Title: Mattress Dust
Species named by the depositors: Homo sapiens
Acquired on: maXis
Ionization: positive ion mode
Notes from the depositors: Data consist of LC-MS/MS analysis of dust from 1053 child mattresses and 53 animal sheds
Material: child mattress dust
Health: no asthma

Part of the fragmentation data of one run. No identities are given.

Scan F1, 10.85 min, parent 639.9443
[
133.0851 <907>
144.0750 <669>
155.0981 <298>
166.0876 <766>
177.1090 <999>
179.1255 <284>
188.1004 <402>
221.1348 <599>
289.1622 <271>
333.1894 <325>
377.2149 <354>
421.2367 <485>
441.3124 <306>
569.3171 <337>
613.3271 <257>
]

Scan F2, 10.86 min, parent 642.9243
[
117.0900 <59>
133.0854 <79>
144.0784 <64>
166.0870 <41>
221.1409 <42>
333.1838 <54>
421.2422 <35>
507.2913 <44>
642.9232 <999>
]

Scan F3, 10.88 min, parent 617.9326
[
133.0855 <427>
144.0754 <418>
155.0962 <150>
166.0895 <247>
177.1115 <627>
188.1019 <133>
221.1365 <152>
232.1247 <144>
333.1895 <259>
377.2148 <247>
421.2368 <141>
457.3159 <150>
471.3289 <133>
615.4405 <999>
]

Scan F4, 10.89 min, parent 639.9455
[
117.0913 <257>
124.0854 <239>
133.0850 <999>
144.0753 <349>
175.0962 <301>
177.1108 <783>
188.1024 <301>
221.1359 <448>
331.1718 <338>
377.2157 <360>
465.2585 <288>
]

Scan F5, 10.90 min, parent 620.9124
[
133.0859 <82>
144.0747 <78>
166.0862 <72>
177.1115 <166>
188.1053 <97>
333.1800 <86>
377.2138 <64>
465.2570 <47>
469.3466 <45>
614.3335 <70>
620.9117 <999>
]

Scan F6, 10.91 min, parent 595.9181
[
133.0851 <999>
144.0768 <294>
166.0896 <614>
177.1100 <428>
210.1139 <417>
333.1884 <224>
377.2183 <387>
422.2419 <226>
]

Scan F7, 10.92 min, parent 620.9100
[
133.0843 <82>
144.0732 <84>
177.1126 <144>
620.9086 <999>
]

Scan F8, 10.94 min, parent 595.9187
[
133.0851 <999>
144.0762 <363>
166.0880 <748>
177.1118 <756>
188.1025 <315>
221.1352 <519>
265.1580 <382>
333.1813 <714>
377.2091 <784>
471.3344 <290>
485.3430 <363>
]

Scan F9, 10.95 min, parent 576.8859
[
133.0841 <162>
144.0768 <154>
166.0901 <130>
576.8816 <999>
]

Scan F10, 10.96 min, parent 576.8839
[
133.0855 <69>
166.0893 <128>
177.1141 <123>
221.1473 <71>
377.2140 <153>
569.2924 <75>
576.8843 <999>
]

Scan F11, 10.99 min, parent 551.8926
[
133.0856 <944>
144.0762 <886>
177.1104 <999>
221.1356 <520>
333.1884 <314>
334.1943 <487>
375.1971 <424>
377.2089 <798>
421.2243 <317>
]

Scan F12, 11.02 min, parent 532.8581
[
144.0765 <148>
177.1131 <131>
421.2332 <98>
532.8584 <999>
]

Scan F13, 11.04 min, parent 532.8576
[
133.0862 <205>
177.1101 <135>
532.8597 <999>
]

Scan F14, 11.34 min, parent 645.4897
[
645.3763 <7>
645.4897 <999>
]

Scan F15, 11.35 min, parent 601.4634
[
601.4641 <999>
]

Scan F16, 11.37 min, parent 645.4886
[
643.4642 <46>
645.4886 <999>
]

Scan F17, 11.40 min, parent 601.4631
[
601.4631 <999>
601.7334 <8>
]
